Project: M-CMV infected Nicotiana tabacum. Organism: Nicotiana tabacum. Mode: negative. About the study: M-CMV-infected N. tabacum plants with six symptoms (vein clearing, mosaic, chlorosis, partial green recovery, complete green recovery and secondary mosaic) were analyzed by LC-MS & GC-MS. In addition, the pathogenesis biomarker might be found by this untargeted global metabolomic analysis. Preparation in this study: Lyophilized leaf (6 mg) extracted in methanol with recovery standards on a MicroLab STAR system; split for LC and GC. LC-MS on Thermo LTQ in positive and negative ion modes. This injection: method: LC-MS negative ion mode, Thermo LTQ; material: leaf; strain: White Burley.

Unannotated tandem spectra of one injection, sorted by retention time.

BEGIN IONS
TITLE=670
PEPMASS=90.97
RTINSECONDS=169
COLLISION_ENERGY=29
71.96 1
90.77 100
END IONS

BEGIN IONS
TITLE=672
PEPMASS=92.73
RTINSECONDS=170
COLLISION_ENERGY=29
72.97 1
92.85 100
END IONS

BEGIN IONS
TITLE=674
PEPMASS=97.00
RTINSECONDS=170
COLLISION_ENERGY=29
52.71 3
96.74 100
END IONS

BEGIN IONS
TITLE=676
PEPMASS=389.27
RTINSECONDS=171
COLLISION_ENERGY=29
125.00 4
144.83 20
186.99 23
187.92 3
218.94 15
261.06 100
262.11 14
END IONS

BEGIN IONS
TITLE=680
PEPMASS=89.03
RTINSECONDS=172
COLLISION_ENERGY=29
87.81 21
88.75 100
END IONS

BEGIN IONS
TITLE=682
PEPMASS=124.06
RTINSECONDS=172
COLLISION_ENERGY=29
59.70 2
61.72 100
79.53 89
91.74 2
92.66 2
103.80 5
104.96 14
105.95 3
123.92 33
END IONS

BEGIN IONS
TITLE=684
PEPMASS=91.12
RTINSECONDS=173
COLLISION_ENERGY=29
70.94 1
76.90 1
88.92 1
90.81 100
END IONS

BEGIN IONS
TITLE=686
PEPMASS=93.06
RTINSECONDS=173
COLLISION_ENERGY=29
60.90 1
64.90 1
92.80 100
END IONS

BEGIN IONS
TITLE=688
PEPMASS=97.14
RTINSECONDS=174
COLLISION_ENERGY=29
52.76 100
END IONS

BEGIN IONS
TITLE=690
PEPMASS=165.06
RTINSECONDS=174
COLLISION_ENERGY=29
73.87 17
74.91 15
86.51 8
91.93 6
92.85 11
99.64 5
100.77 19
101.91 26
102.88 6
114.89 6
117.88 6
118.78 7
119.76 7
120.79 21
132.93 22
133.81 7
135.81 15
136.88 65
146.88 100
147.91 14
148.95 26
165.05 17
END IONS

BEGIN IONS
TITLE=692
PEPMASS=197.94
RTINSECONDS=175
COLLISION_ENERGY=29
180.90 100
197.81 6
END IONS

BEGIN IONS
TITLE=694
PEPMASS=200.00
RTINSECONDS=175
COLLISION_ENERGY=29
71.88 2
181.89 31
182.82 100
199.88 4
END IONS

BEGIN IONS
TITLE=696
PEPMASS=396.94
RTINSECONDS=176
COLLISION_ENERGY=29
181.02 2
197.92 100
END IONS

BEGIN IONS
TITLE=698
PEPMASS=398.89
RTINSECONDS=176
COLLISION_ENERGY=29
197.88 100
198.90 61
199.93 41
END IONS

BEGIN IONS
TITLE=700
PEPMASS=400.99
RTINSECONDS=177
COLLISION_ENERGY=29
198.01 42
199.03 43
200.01 100
201.00 37
268.98 15
END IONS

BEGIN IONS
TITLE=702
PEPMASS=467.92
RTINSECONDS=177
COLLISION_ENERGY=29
180.85 11
197.91 100
END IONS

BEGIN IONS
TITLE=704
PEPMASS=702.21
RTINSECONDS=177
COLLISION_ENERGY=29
487.24 34
488.33 4
517.33 3
519.28 43
520.35 6
582.38 5
608.37 6
626.29 77
627.33 17
640.32 5
652.38 3
658.35 6
670.33 100
671.32 28
684.26 38
685.34 8
END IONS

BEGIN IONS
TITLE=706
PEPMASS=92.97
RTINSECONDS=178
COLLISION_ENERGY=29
72.90 1
92.74 100
END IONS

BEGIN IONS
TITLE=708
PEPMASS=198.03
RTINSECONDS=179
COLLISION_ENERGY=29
71.75 2
180.91 100
181.98 8
END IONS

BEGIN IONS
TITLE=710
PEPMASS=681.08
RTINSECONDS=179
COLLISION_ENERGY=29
357.10 8
519.07 100
END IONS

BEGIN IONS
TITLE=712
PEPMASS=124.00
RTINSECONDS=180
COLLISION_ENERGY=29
59.80 3
61.80 100
78.96 12
79.67 69
91.78 5
104.12 6
104.92 13
105.90 2
123.86 26
END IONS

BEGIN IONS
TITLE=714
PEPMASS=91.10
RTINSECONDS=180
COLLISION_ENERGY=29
72.96 1
77.92 1
89.08 1
90.86 100
END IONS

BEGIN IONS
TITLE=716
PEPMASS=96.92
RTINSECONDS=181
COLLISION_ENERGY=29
52.81 2
96.78 100
END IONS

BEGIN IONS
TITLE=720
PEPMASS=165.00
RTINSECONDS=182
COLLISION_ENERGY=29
59.80 6
60.80 6
73.77 14
74.81 13
75.79 7
83.85 7
92.74 7
100.91 15
101.88 27
102.92 13
118.06 6
118.85 7
120.91 33
131.85 6
132.91 25
133.89 8
135.93 16
136.94 67
146.79 100
148.10 11
148.93 40
164.92 22
END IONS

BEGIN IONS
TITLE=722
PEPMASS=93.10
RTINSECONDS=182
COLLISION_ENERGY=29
91.70 3
92.70 100
END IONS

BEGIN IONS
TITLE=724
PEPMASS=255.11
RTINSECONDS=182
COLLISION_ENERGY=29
167.93 3
211.05 4
211.96 27
213.15 4
237.07 3
239.94 100
241.00 18
255.14 52
END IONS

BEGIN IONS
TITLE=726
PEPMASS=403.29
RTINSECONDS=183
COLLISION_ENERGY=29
158.91 4
172.90 94
174.09 7
186.95 5
233.01 5
246.98 100
248.10 10
261.07 8
385.26 2
END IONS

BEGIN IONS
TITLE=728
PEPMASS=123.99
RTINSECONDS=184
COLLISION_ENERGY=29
61.76 100
79.16 32
79.86 49
90.66 2
91.73 4
92.72 3
103.77 3
104.87 15
105.90 2
123.80 28
END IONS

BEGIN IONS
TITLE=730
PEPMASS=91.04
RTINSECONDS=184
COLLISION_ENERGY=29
72.93 1
90.67 100
END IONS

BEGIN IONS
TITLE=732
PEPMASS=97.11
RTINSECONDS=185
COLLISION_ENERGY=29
52.79 100
END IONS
